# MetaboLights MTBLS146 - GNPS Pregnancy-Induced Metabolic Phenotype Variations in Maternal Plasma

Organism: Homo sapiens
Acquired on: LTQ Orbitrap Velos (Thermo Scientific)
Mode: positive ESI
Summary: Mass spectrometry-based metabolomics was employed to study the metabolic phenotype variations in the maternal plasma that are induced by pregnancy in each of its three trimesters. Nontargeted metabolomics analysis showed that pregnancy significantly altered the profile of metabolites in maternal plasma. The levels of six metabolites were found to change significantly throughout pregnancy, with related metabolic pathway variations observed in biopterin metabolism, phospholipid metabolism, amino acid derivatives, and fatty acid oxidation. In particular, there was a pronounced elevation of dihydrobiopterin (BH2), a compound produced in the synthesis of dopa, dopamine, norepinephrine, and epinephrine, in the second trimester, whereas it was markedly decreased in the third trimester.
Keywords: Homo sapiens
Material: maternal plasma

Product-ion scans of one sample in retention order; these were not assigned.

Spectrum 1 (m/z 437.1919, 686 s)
243.0760:3 259.1751:2 261.2032:2 303.1968:100 304.2510:2 377.2640:5 391.3002:2 405.2063:7 407.2616:10 409.1885:2 418.4184:2 419.2685:10

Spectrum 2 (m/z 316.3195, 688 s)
102.1235:32 106.1393:100 116.1202:2 128.1056:4 146.1124:14 215.1483:8 216.2264:7 257.2413:5 259.3274:3 270.2516:5 271.2121:11 280.2427:4 284.2431:7 285.2255:5 287.1864:4 288.3434:3 289.3296:3 299.3665:37 300.1781:2 302.1866:4

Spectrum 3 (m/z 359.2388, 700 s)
106.1318:2 149.0869:2 167.1596:6 185.0748:19 186.0134:2 189.0686:2 203.0631:3 209.0653:3 222.2378:2 228.9132:3 247.1388:5 249.1718:4 257.1580:3 285.2076:10 295.3192:5 297.0544:4 299.0501:100 301.2673:2 303.2562:8 311.2096:3 312.3183:4 313.2268:7 314.3674:6 315.3343:10 316.7043:3 317.3478:6 323.3562:6 327.2415:42 329.1960:4 330.1813:5 331.2435:6 340.4021:35 341.2717:61 342.1183:6 344.1560:3 345.1337:3

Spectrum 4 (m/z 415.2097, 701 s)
119.1124:100 127.0853:5 133.1006:13 151.1106:5 247.2241:5 259.1096:5 271.2649:7 277.1802:10 279.2832:5 295.1973:30 301.2271:6 302.2756:11 322.3805:3 339.3239:5 340.3978:9 356.4332:2 359.3456:8 369.4266:5 383.4153:5 387.3428:3 397.4221:18

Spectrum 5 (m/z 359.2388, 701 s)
149.0458:2 163.1930:4 167.0752:5 169.0521:3 185.1515:18 227.1755:3 245.2503:2 247.2402:2 250.2294:2 261.3104:3 265.2281:4 269.3390:2 275.3278:3 283.2362:3 285.1280:7 295.3508:2 299.0897:100 303.2068:11 312.3215:3 313.2921:17 315.2865:9 317.1208:7 323.3186:9 327.3646:29 328.3287:2 329.3071:7 339.3300:4 342.3802:3 343.1492:4 345.3737:3 349.7280:3

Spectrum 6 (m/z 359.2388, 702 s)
143.0585:2 167.1463:3 175.1127:4 185.0699:16 189.2088:2 195.1487:2 209.0702:3 215.1660:3 229.2205:3 243.1260:2 249.3011:3 251.2771:2 257.2325:2 261.3011:4 267.1981:3 269.2934:2 282.2941:4 285.0806:3 299.0679:100 299.7578:4 301.1989:9 303.2613:5 311.8662:2 312.6836:3 313.3145:6 315.3841:11 316.8562:3 323.4012:4 327.4029:24 329.2522:6 330.2532:3 331.3824:3 341.3331:56 345.3167:4

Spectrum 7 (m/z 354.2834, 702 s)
103.0896:100 175.0951:82 336.4167:5 337.2928:23

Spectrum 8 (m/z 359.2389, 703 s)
167.1409:3 176.8584:2 185.1530:17 186.0956:2 243.2043:3 259.2542:3 261.2454:3 271.2111:2 283.2064:3 285.2120:7 291.2309:3 299.0374:100 299.7905:4 301.2865:4 303.3328:5 313.1308:11 314.2323:6 315.2575:7 316.3186:3 317.3008:2 323.2025:3 327.3032:30 329.2260:3 331.2398:5 340.3777:22 341.3075:38 342.1035:3 357.1013:2

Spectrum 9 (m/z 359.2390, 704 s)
167.2191:4 185.1803:19 236.8639:3 245.3034:2 247.3015:4 257.2888:2 261.2278:2 275.2975:2 285.3475:4 299.0847:100 301.2949:2 303.3405:8 313.2953:12 315.2616:9 317.2322:6 323.4013:5 326.3157:3 327.2656:32 329.1241:4 331.2209:2 339.4016:6 341.3680:39 343.3561:3

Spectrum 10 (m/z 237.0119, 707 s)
163.0646:2 177.1310:7 179.0523:15 180.1245:10 181.0821:6 191.0902:3 192.2232:2 193.0184:100 194.1239:5 195.0663:3 204.9754:60 206.1811:2 207.0578:97 208.1009:7 209.0432:75 220.9434:3 223.1405:8

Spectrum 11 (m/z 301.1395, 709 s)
104.1405:3 145.1628:3 159.1612:3 161.1475:7 165.2054:3 171.0040:11 175.1564:4 185.2099:2 187.1465:3 189.0840:8 201.0431:4 211.0761:2 217.1531:7 225.0338:2 227.2269:6 229.2204:5 231.2743:4 233.2613:2 240.2156:2 241.2769:11 243.2264:4 245.1314:100 245.7879:2 255.2486:18 256.2455:6 257.2197:18 259.2422:5 269.1014:35 270.2522:3 271.1977:6 272.2655:11 273.2466:9 283.2675:63 285.2333:4 287.1675:4 299.2505:2

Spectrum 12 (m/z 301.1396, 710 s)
145.1142:2 149.1861:3 161.1967:6 171.0691:15 187.2207:3 189.0145:7 199.2259:5 200.9448:4 203.2412:2 213.0777:3 215.1935:3 217.1733:4 219.2411:3 227.1714:5 241.2915:4 242.2762:3 244.2267:3 245.1670:100 255.2608:10 256.2889:9 257.2982:13 258.2645:4 259.1965:3 269.2443:22 270.2636:2 271.1745:4 272.2141:3 273.1936:4 284.9456:4 286.2280:5

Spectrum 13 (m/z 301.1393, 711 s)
163.1809:4 171.0349:13 177.0614:3 186.0418:2 187.1646:4 189.1021:5 213.2322:4 217.1700:3 229.1402:2 231.1608:3 240.2951:2 241.2804:3 244.1743:6 245.0849:100 255.2487:16 256.1940:11 257.1518:15 258.2786:8 259.1869:4 265.2526:6 269.1907:23 271.0565:8 272.1370:9 273.2961:4 283.3159:54 285.2191:3 286.2527:6 287.0562:5

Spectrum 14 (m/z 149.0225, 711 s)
85.0571:3 91.0671:3 93.1147:14 107.1411:16 117.0938:100 117.8805:3 119.0748:38 121.0537:97 127.1371:2 129.0008:3 131.1500:12 135.0482:4

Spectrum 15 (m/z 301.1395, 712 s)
147.1695:3 161.0996:4 171.0653:10 173.1516:5 175.0840:2 177.1400:2 187.1610:3 189.0873:7 199.1338:2 201.1500:5 203.2160:2 217.2044:4 219.1610:3 225.2180:3 227.1914:3 241.2905:7 242.2778:3 243.2648:4 244.3055:6 245.1205:100 254.2931:3 255.2704:9 256.1361:5 257.1705:14 259.2786:5 268.2485:2 269.1233:24 270.3010:4 273.2383:7 282.2518:3 283.2369:46 285.1193:3 286.3566:3 287.1809:4

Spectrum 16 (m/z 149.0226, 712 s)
84.9933:8 93.1308:16 105.1236:5 107.1249:20 116.9832:90 119.0374:12 121.0187:100 122.0229:6 128.8747:2 131.0854:7 133.1451:4 135.0205:4

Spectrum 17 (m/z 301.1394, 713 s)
149.1825:3 161.1077:3 171.1380:12 173.1958:4 175.1262:4 187.2062:5 199.0175:2 201.0516:6 213.1400:2 214.2206:5 217.1451:4 223.2202:2 227.1028:3 229.1911:3 239.0095:3 241.2068:5 243.1974:6 245.0749:100 255.2643:16 256.2556:7 257.2215:12 258.2760:12 259.2146:7 268.2056:5 269.1238:21 271.2429:4 272.2186:5 273.2033:9 283.2515:49 287.2271:5

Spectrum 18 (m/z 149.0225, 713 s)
85.0482:7 105.0480:6 105.9702:2 107.0691:17 117.0313:100 118.9592:38 120.1292:3 121.1321:93 122.0362:4 128.9478:5 131.1328:13 133.9819:9 144.9902:8

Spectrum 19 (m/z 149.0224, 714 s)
84.9822:4 93.1201:15 105.0772:5 116.0271:2 117.0380:100 118.9620:33 121.0724:75 122.1228:4 129.0468:2 131.0275:10 141.1732:2 145.0308:3

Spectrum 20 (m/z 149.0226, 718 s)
67.0902:2 68.9587:2 84.9981:3 105.1226:7 106.0249:3 115.0644:3 116.9585:100 119.0519:38 121.0564:93 122.0477:5 128.9717:5 131.0794:13 145.1421:6

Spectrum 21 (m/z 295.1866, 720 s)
135.1178:2 149.1654:3 163.1601:3 165.1527:3 167.0384:2 169.1932:3 179.1649:3 181.1536:2 183.0177:66 189.1628:4 193.1831:3 207.1745:5 211.1885:3 219.0439:6 221.2194:5 223.1257:8 232.9061:100 234.0397:5 234.9664:4 237.2489:7 238.2982:3 240.2144:3 249.3108:7 250.2547:3 251.1072:13 252.2055:4 253.2120:6 259.2400:9 262.2627:7 263.1981:31 264.0421:2 265.0546:17 268.2013:2 277.2747:66 278.3235:2 281.1926:3

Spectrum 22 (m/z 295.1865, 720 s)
149.1659:2 151.1751:4 163.1931:4 171.0653:3 177.0461:2 183.0611:100 200.1923:2 219.0453:2 221.1930:2 223.0709:5 232.9277:91 235.2606:5 237.1567:6 239.2504:5 245.2594:5 249.2329:7 251.1246:7 262.2957:5 263.2138:39 264.2745:9 265.1344:17 266.2089:4 267.2952:4 277.3025:72 280.3279:6 285.3268:2

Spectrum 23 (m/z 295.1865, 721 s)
147.1406:2 171.1576:5 179.1963:3 183.0768:100 210.9993:5 218.9236:3 223.1287:5 232.9268:72 237.1999:4 251.2345:9 252.1814:4 253.1731:6 259.2732:2 263.3160:19 265.2623:8 267.2706:3 277.3110:61 280.3142:5

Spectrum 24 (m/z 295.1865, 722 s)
123.1293:4 183.0290:100 219.0358:2 232.8824:53 233.8696:5 238.2414:5 251.2372:7 253.3100:8 259.2882:6 262.3287:4 263.2603:16 265.0205:8 280.2448:4

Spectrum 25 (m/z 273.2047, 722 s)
111.0763:4 129.0376:7 143.0602:66 161.0656:100 241.1580:15 255.2490:3

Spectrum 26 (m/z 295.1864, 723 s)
169.0041:3 173.1890:3 183.0067:100 189.0800:5 207.2193:2 218.8447:3 223.0848:6 225.1816:7 232.8702:59 235.2978:3 251.0564:5 258.8629:2 264.2827:4 265.1063:8 267.1611:3 277.2054:28 279.2502:3

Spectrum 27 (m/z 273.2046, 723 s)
111.1472:3 129.1361:8 143.0694:79 161.1236:100 241.1678:17 255.2653:4

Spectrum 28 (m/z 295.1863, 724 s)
135.1597:2 165.0899:2 179.2030:2 183.0951:100 200.1430:2 205.0342:3 219.1291:2 232.9075:45 234.0447:4 237.2695:3 239.1065:4 249.2293:3 251.2172:8 258.9181:7 263.2067:14 264.3140:5 265.1828:11 277.2541:27 280.3016:3

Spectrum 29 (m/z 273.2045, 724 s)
111.0643:3 129.0524:7 143.0676:64 161.0512:100 241.1214:17 255.2598:3

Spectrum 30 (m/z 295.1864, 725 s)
133.1459:3 182.0470:3 183.0513:100 232.9555:47 235.2936:3 237.1373:4 239.1464:3 245.2154:3 251.0010:6 253.1654:2 263.2664:7 264.1575:2 265.1689:9 266.3115:2 267.2440:2 277.3370:30 280.3394:3

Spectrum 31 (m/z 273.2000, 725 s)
111.0755:3 129.1160:7 143.0705:74 161.0716:100 216.1649:2 230.1967:2 241.1220:18 255.2434:2

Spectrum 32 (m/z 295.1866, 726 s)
147.1863:2 167.0956:3 169.1873:4 183.0439:100 211.0521:3 218.9833:5 221.1767:2 223.0822:3 232.8571:57 237.2286:4 252.2350:5 253.0782:3 259.1787:3 263.2681:17 264.1886:2 265.1869:11 267.0907:5 277.3123:35

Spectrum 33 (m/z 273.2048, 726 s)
111.1376:4 129.1393:7 143.0749:78 161.0585:100 229.2185:2 230.1899:2 241.1802:13 255.2071:2

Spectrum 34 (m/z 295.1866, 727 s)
155.1995:2 183.0350:100 199.2017:3 211.1938:4 232.9072:94 233.9464:7 237.2983:7 241.1935:3 247.3101:4 250.1874:2 250.9697:7 263.1638:16 264.2369:3 265.1935:11 266.2234:6 277.2941:34 286.9825:7

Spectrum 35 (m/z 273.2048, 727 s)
111.0642:3 129.0617:7 143.0578:73 161.0922:100 228.2360:3 230.1442:3 241.1344:18 255.2319:2

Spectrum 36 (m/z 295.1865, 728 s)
149.1266:4 151.1324:3 161.1872:3 163.1754:3 171.1729:2 183.0393:100 211.2113:2 218.9634:3 232.8274:94 233.8857:5 234.9760:3 240.2834:3 251.1913:4 252.1859:3 262.2882:4 263.2029:17 264.1822:5 265.1804:8 265.8620:4 267.0709:11 277.2982:28

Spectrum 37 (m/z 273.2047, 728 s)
111.0388:4 129.0298:6 143.0486:75 161.0359:100 228.1124:2 229.2050:3 230.1721:2 241.1424:20 243.0607:3 245.0402:2 255.2169:3 263.7568:2

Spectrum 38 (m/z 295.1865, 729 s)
183.0928:100 186.2007:2 197.2077:2 199.1472:3 223.1145:4 232.9484:64 234.1521:3 239.0394:4 249.2945:4 251.2256:3 262.3059:8 264.1902:5 265.2852:10 277.3361:21

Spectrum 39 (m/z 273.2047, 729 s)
111.1133:4 129.0743:6 143.1183:75 161.0882:100 227.2521:3 228.1253:2 241.2236:15 243.1313:2 255.2776:2

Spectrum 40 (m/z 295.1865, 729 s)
125.1472:2 163.1774:2 183.0520:100 203.1726:2 218.9842:5 223.2776:6 232.8851:52 233.9439:3 238.2874:4 240.2081:3 249.2567:3 250.9955:7 253.2314:2 263.3105:15 264.3256:5 265.1483:4 267.2100:4 277.2836:26 280.2784:3
